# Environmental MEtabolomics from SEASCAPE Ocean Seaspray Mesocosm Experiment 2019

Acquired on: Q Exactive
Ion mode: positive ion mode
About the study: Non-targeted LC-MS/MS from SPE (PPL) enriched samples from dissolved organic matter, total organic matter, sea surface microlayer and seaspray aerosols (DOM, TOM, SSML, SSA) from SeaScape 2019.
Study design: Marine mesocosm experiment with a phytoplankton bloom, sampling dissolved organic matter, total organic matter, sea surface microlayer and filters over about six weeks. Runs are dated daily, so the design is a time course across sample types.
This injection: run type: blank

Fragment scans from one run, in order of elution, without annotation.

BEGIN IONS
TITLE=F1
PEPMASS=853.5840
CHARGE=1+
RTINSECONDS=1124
853.5840 999
END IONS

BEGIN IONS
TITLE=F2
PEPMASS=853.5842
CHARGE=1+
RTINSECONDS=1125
853.5840 999
END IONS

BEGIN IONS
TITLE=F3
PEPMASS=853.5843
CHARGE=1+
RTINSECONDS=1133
853.5851 999
END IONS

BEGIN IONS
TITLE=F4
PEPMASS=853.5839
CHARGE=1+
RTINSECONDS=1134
745.0192 5
853.5844 999
END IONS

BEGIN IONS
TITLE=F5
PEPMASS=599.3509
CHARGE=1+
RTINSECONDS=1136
83.0852 39
123.1165 140
194.0910 31
225.1094 272
365.2293 999
366.2318 34
367.2077 44
412.2299 163
505.3492 371
507.3269 38
552.3493 39
END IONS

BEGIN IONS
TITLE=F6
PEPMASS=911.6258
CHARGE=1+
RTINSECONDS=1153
911.6260 999
END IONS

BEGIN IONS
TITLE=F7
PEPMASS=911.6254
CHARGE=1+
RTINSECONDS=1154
389.2495 6
911.6258 999
END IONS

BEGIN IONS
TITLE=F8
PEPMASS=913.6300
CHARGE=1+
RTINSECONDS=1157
50.9540 14
94.9327 16
100.9034 20
103.0142 16
145.0208 14
145.1430 15
157.8162 14
163.9201 16
192.9397 16
479.4973 14
578.5242 18
627.8952 19
635.7114 16
642.3536 15
913.6324 999
END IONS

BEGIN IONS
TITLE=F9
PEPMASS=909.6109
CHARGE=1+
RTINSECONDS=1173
58.0750 22
68.0438 23
75.9341 22
78.8842 25
88.9305 23
91.8680 26
126.0060 23
126.0804 24
149.0517 23
207.0257 25
229.0194 26
317.2554 27
330.3924 28
378.3778 23
610.5942 28
634.1862 26
676.9680 25
743.8588 27
909.6109 999
END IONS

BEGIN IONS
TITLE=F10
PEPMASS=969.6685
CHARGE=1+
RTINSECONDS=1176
64.0060 8
68.0182 6
75.0651 7
108.9582 6
150.0164 6
181.1614 6
281.0991 19
282.1032 11
285.7172 7
328.2116 7
630.0380 7
695.6493 7
766.1900 6
843.6380 7
969.6680 999
END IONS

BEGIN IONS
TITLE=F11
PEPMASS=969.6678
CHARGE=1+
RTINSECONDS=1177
110.1058 6
199.9331 5
293.8470 5
322.1301 6
348.6678 6
377.4273 5
545.3024 5
558.7047 6
689.3551 5
890.0563 6
895.1994 8
950.2113 6
960.8809 8
969.6676 999
END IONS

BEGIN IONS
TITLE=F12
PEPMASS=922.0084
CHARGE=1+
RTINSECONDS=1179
175.9882 262
247.9324 441
250.9120 326
256.9660 239
319.9336 262
321.9291 999
330.9628 105
339.9399 207
341.9355 406
342.9180 193
431.9477 115
433.9424 378
451.9541 115
453.9488 519
454.9328 231
545.9558 270
565.9621 620
566.9517 136
677.9756 493
678.9721 105
789.9899 332
922.0095 496
END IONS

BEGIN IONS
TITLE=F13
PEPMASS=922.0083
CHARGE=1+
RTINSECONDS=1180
166.0277 100
175.9882 224
247.9323 389
250.9118 295
256.9659 223
319.9334 274
321.9290 999
339.9395 217
341.9351 411
342.9182 229
431.9474 117
433.9423 417
451.9513 110
453.9489 529
454.9326 287
543.9596 99
545.9559 268
565.9619 648
566.9490 143
677.9759 484
789.9883 372
922.0089 495
END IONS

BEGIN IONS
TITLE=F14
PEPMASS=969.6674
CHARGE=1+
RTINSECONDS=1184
50.9093 6
54.0381 6
61.9559 7
68.9563 7
95.8979 7
145.8857 7
164.8576 6
171.2052 8
187.2281 7
251.1855 7
354.2654 6
365.2575 7
390.7727 7
434.3883 7
442.8836 7
515.5452 7
756.8786 8
822.6934 8
877.7125 8
915.5871 7
936.1543 6
969.6672 999
END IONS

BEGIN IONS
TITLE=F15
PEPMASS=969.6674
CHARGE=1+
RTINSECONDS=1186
89.1185 9
93.8694 9
171.0461 26
173.9524 10
173.9670 9
192.2175 10
196.2529 10
206.0381 12
242.7815 10
425.0822 11
600.2539 12
640.9385 11
649.1605 11
740.1855 10
742.0324 10
753.8093 11
766.9460 11
856.8873 12
896.6458 11
969.6676 999
END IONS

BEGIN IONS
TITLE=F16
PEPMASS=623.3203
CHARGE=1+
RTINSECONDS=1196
63.9619 27
65.8988 28
65.9591 29
81.9879 27
112.0495 25
229.1208 78
233.1531 999
247.1322 521
263.2988 36
375.1406 55
402.2000 29
403.1746 299
417.1523 100
435.1843 31
563.2980 470
607.8705 29
END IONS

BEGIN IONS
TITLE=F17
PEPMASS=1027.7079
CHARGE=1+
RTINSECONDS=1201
60.9239 13
94.8965 7
112.0321 7
145.1135 8
219.8682 8
305.3438 7
321.6594 8
348.0811 8
362.9803 8
369.0842 8
473.1761 7
490.5688 13
565.7435 8
587.3550 8
931.0600 8
1027.7091 999
END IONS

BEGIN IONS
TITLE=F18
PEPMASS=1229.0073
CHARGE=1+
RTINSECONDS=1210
153.9863 89
166.0274 86
173.9918 77
175.9880 107
247.9321 364
250.9113 122
288.0014 113
321.9288 377
330.9056 999
341.9341 75
342.9190 98
402.9056 91
404.9021 783
424.9087 156
453.9475 87
496.9094 76
516.9152 554
536.9214 260
628.9289 261
648.9343 172
740.9416 107
760.9476 80
END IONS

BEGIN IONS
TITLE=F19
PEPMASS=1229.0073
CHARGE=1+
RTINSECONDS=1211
153.9851 105
156.9319 68
166.0258 80
175.9865 146
247.9316 330
250.9105 104
287.9996 118
321.9280 468
330.9054 999
339.9366 87
342.9131 107
404.9011 874
424.9057 176
453.9446 111
496.9056 102
516.9150 605
536.9218 331
628.9288 305
648.9288 188
740.9377 184
760.9346 99
1096.9961 78
END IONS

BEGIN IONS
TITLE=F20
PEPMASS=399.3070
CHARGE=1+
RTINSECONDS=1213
199.1112 31
241.1587 26
255.1732 47
273.2207 170
399.3071 999
END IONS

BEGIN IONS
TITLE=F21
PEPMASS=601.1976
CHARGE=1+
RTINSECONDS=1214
151.0234 26
169.0344 76
171.0469 126
225.0424 50
227.0546 117
229.0169 59
230.0454 49
230.9960 26
245.0654 999
247.0398 32
247.0629 79
249.0400 33
269.1017 44
465.1092 919
467.1215 197
541.1401 129
END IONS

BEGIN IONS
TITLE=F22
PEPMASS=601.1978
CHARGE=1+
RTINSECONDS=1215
95.0154 25
171.0469 999
195.0833 85
225.0424 106
227.0222 28
227.0541 26
229.0177 79
230.0458 51
230.9973 34
245.0656 195
249.0069 21
285.0784 22
303.0724 58
465.1094 684
466.1122 23
467.1229 24
541.1404 590
END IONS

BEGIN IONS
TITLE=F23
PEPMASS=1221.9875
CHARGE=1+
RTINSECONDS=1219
95.0099 142
143.0111 53
245.9363 236
246.9204 67
247.9322 999
248.9155 101
250.9118 657
259.9323 52
265.9426 108
266.9270 62
283.9095 108
369.9303 50
371.9252 85
389.9361 99
391.9318 339
392.9146 87
533.9352 125
553.9415 228
715.9510 90
877.9621 78
1039.9722 61
1221.9966 50
END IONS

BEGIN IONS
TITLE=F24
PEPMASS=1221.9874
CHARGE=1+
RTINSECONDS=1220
95.0097 146
143.0110 66
185.9487 68
245.9369 207
246.9212 85
247.9324 999
248.9155 140
250.9117 750
265.9424 107
283.9098 110
321.9287 59
371.9256 101
389.9361 110
391.9318 332
392.9159 106
410.9264 68
533.9315 144
553.9394 258
695.9557 62
715.9545 117
877.9611 100
1039.9713 70
END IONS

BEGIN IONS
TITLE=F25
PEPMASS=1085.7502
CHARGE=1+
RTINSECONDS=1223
55.9849 11
90.9731 10
205.9088 13
253.7656 11
289.7033 13
290.2137 11
427.8996 10
473.3540 11
522.9092 12
622.1799 11
717.3532 12
831.5165 11
972.0512 11
1024.4020 10
1085.7515 999
END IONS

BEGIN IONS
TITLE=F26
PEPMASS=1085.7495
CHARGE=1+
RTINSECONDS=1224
121.9326 11
124.1467 10
162.8450 10
162.8773 10
166.1743 10
196.7646 18
199.8201 12
220.0839 10
379.1335 11
385.1510 10
458.4703 11
481.2719 12
485.0862 15
494.7788 11
494.8367 11
523.0328 12
547.2792 10
554.8569 11
647.2950 10
894.6706 11
930.2153 10
1085.7499 999
END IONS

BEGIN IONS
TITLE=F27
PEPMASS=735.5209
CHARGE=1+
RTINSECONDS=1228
389.2526 8
735.5208 999
END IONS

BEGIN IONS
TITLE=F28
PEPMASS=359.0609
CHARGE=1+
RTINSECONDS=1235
91.0538 62
268.9782 862
270.9579 21
272.9728 55
283.0303 112
285.0098 94
286.9888 485
288.9678 116
290.9476 24
303.0202 50
304.9994 231
343.0305 29
345.0093 73
359.0612 999
END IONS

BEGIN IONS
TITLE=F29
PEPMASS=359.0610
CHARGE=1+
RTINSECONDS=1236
91.0538 61
268.9781 868
269.9783 35
270.9573 21
272.9728 50
283.0302 113
285.0094 107
286.9887 451
287.9894 19
288.9679 114
290.9469 25
303.0199 47
304.9993 248
343.0302 37
345.0092 74
359.0614 999
END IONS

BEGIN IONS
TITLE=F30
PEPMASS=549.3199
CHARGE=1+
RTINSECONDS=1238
233.1532 999
234.1565 150
549.3199 737
END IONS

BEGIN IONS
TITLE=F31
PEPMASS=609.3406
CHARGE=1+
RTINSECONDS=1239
171.0469 31
175.1105 20
185.0164 20
219.1390 20
233.1532 999
367.9952 22
403.1735 278
482.6883 30
493.2560 36
532.4352 21
549.3194 445
609.3423 37
END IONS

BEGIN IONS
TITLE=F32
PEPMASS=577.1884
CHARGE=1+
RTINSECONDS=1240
73.0061 37
77.0938 37
81.9773 39
94.9663 39
138.9797 48
162.1830 45
205.9849 44
233.1532 999
265.0794 82
340.1904 45
377.0577 38
435.2607 43
547.7937 45
549.3157 146
577.1902 366
END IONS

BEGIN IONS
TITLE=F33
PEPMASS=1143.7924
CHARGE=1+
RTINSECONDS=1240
74.9939 33
152.8374 34
245.2664 36
454.8717 34
849.8572 33
1143.7915 999
END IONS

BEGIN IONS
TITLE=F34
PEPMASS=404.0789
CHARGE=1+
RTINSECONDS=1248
229.0013 143
247.0119 70
287.0217 41
305.0325 999
306.0335 142
323.0430 78
347.0797 36
381.0637 22
END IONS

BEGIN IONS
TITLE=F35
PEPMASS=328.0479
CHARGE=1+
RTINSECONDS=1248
229.0011 183
247.0116 102
287.0225 38
305.0324 999
307.0111 54
323.0432 82
END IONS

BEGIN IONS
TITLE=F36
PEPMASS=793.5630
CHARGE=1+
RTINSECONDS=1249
793.5624 999
END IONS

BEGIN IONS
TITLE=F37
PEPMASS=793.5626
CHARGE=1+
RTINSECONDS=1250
331.2087 7
793.5636 999
END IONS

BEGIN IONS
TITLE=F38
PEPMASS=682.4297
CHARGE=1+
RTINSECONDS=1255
177.0910 33
233.1533 999
234.1567 64
301.0699 22
333.0962 87
357.1332 32
389.1590 47
491.3128 21
519.3094 187
520.3107 34
549.3203 120
550.3224 27
577.3135 148
605.3448 23
END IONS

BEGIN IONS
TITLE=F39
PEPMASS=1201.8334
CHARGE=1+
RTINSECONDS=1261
50.9144 44
62.9686 48
77.0253 41
79.9323 54
81.0171 42
138.9301 47
149.9855 73
213.8251 48
257.1903 50
294.1398 42
301.8022 44
321.0822 45
329.6983 42
473.8891 45
501.8769 53
707.8209 44
791.7223 48
840.1940 47
883.0515 54
885.9595 49
1127.4550 50
1201.8368 999
END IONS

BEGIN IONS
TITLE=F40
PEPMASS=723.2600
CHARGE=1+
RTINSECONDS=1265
91.0537 69
171.0468 999
172.0487 235
173.0423 177
195.0840 70
229.0174 128
230.0175 112
231.0142 136
247.0444 330
248.0450 191
249.0412 274
289.0557 64
323.0759 209
324.0782 189
325.0739 260
468.1222 79
469.1198 115
526.1083 63
527.1088 181
544.1217 95
545.1168 260
621.1517 164
END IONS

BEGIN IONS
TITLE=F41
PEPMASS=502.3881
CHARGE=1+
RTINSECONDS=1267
57.0693 46
68.9840 23
91.0570 78
149.0446 83
149.1312 30
151.1469 28
167.0551 184
167.1417 28
195.1375 124
239.0920 43
243.1371 25
283.0292 28
297.1834 54
299.0612 270
299.1984 27
326.1852 48
327.1956 75
344.9764 111
353.2468 999
359.0225 30
383.2531 40
439.3198 674
END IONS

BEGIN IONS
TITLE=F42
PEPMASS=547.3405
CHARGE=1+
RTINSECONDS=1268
57.0696 28
235.0750 57
257.1167 41
263.0698 147
291.1375 76
295.0959 76
319.1323 610
320.1356 107
347.1998 47
348.2059 26
351.1586 173
352.1618 29
375.1949 999
376.1982 205
407.2208 98
408.2235 24
431.2573 340
432.2608 86
435.2880 32
462.2757 36
463.2832 87
519.3454 31
END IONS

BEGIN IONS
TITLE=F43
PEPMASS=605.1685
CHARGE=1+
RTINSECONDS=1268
53.0138 47
76.0073 55
87.0104 58
91.0858 60
105.0735 53
107.1328 99
119.9942 59
137.0514 61
150.8815 55
156.0127 52
235.0750 98
280.2351 87
388.8879 61
442.1499 54
605.1696 999
END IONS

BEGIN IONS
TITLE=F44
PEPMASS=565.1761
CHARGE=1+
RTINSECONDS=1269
84.0803 112
139.9723 44
166.0370 41
219.1747 64
233.1528 474
283.2623 999
296.9090 47
END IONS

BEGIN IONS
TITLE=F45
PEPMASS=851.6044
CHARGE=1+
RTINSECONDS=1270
97.0392 5
127.8796 6
134.8358 5
214.7640 5
255.1234 5
500.7489 5
628.5983 5
700.6693 5
739.4658 5
805.8922 5
817.5568 5
851.6057 999
END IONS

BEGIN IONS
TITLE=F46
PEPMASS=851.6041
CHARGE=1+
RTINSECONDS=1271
175.1256 6
188.9641 6
480.1040 7
486.7343 10
628.0991 7
673.9524 7
851.6042 999
END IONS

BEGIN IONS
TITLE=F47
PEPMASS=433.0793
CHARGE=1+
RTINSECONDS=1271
73.0465 92
91.0570 999
93.0363 105
109.0678 30
114.0730 63
167.0884 42
169.0676 905
266.9982 30
268.9778 288
285.0093 680
286.9885 128
303.0197 310
304.9978 28
323.1382 26
339.0383 49
345.0089 384
361.0395 36
433.0797 261
END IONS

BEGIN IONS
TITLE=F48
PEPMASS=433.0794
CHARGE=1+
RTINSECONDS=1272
73.0466 112
91.0571 999
92.0562 31
93.0363 113
109.0680 24
114.0731 59
167.0887 41
169.0678 974
170.0703 62
266.9982 31
268.9783 276
269.9780 43
285.0096 610
286.0097 107
286.9889 113
303.0201 302
304.0209 54
339.0386 32
345.0095 343
346.0107 81
361.0415 33
433.0804 223
END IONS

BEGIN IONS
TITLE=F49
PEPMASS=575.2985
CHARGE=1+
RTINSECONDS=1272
233.1531 66
247.1325 50
301.1788 13
315.1576 12
375.1582 11
403.1531 19
431.1476 44
431.2216 17
432.1497 13
459.2150 13
487.2104 88
488.2140 29
491.2442 13
505.2160 27
519.2441 20
519.3088 464
520.3121 157
521.3147 12
547.3051 28
560.2750 39
561.2817 36
575.2989 999
END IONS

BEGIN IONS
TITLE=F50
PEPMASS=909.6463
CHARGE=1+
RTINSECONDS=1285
909.6462 999
END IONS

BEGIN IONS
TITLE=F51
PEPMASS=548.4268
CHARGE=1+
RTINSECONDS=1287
233.1533 271
250.1774 362
251.1801 47
321.2396 33
405.2037 11
419.2529 19
433.2363 241
451.2480 56
461.2686 13
463.3207 13
507.3096 530
548.4278 999
END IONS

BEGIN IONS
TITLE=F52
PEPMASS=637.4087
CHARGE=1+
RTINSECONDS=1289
83.0490 26
101.0073 22
147.1164 85
233.1535 180
260.9932 34
337.0238 124
339.2496 31
393.0848 170
433.2365 182
449.1475 107
451.2473 46
491.3174 23
507.3092 999
535.3036 28
549.3571 412
581.2388 64
END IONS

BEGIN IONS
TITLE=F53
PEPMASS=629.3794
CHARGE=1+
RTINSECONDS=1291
456.2257 42
513.2947 11
529.2899 15
543.3434 100
544.3486 47
555.3065 533
556.3105 223
557.3136 34
573.3181 17
587.3328 497
588.3358 213
589.3379 40
629.3793 999
END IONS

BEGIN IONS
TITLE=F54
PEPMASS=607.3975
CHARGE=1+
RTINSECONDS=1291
113.9925 166
233.1527 559
373.2357 203
437.2646 569
539.7476 209
565.3114 999
END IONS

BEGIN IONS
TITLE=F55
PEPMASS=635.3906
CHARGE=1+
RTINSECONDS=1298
241.1559 63
249.1843 775
250.1875 87
271.1298 54
299.1611 145
300.1642 21
313.1767 190
314.1845 999
315.1881 133
329.1353 431
330.1397 80
331.1491 33
371.1825 57
387.2133 81
563.2966 24
635.3825 38
END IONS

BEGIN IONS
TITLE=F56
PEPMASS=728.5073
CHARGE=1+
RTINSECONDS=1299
82.0438 36
97.0997 41
167.1423 165
181.0838 60
183.0349 38
184.8390 39
209.1518 77
233.1527 194
261.1109 67
273.1104 37
305.0995 92
327.1571 86
329.1741 58
343.1507 38
361.1617 123
367.2614 75
423.3246 999
441.7305 38
455.8906 37
523.2026 40
671.2476 41
725.1433 37
END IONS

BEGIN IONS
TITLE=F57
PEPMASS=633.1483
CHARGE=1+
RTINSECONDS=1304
181.0451 70
195.0243 88
210.0496 461
211.0568 62
249.1837 173
271.1644 41
282.2729 37
382.1738 544
383.1759 71
384.1894 295
385.1965 132
427.2035 108
445.3031 84
461.3020 39
505.2089 67
545.2822 58
569.3220 510
570.3231 79
588.6385 36
601.3489 999
602.3478 109
633.1428 113
END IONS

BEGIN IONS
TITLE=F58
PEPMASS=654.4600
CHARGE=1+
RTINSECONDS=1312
89.0595 34
286.1148 33
311.2942 999
313.1792 60
314.1829 122
315.1861 56
341.1742 104
342.1780 189
343.1808 146
355.2277 54
356.2284 94
357.2303 53
376.1994 36
384.2244 53
385.2261 39
395.2111 40
432.2620 51
433.2658 61
450.2682 33
488.3203 50
489.3293 108
507.3336 35
END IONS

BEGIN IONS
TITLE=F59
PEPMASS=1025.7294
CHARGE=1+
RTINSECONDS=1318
153.0695 32
242.1373 21
341.3012 20
345.0056 36
671.9318 24
737.3171 22
807.0330 20
1025.7300 999
END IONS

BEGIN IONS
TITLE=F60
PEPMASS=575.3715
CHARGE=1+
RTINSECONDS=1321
87.1009 23
236.8302 26
247.2042 40
285.1117 33
301.1064 72
319.1308 46
337.1438 47
341.1717 48
347.1996 37
365.1385 26
375.1940 56
383.2759 38
403.1899 42
421.2006 46
426.7182 24
431.2556 80
449.2707 51
455.3338 184
459.2520 170
487.3194 999
515.3141 637
533.3204 27
END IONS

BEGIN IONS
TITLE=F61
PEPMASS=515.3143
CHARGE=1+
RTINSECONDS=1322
459.2518 107
487.3195 999
515.3143 195
END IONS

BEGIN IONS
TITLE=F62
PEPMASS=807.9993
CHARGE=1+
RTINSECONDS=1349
173.9930 262
175.9881 999
236.9593 357
245.9370 509
254.9707 374
299.9270 772
317.9395 247
319.9332 735
328.9677 338
339.9381 485
348.9735 332
359.9457 775
411.9404 401
431.9463 552
451.9535 713
471.9577 413
523.9544 475
543.9598 823
563.9658 769
583.9716 265
675.9800 537
807.9962 484
END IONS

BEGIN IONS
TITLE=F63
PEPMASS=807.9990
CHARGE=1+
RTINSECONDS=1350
173.9921 299
175.9879 999
234.9639 289
236.9595 343
245.9363 648
254.9704 344
299.9268 799
317.9369 293
319.9331 939
328.9668 315
339.9395 430
348.9729 343
359.9457 764
411.9401 407
431.9461 579
451.9521 612
471.9593 399
523.9533 388
543.9601 878
563.9655 618
675.9797 592
807.9995 436
END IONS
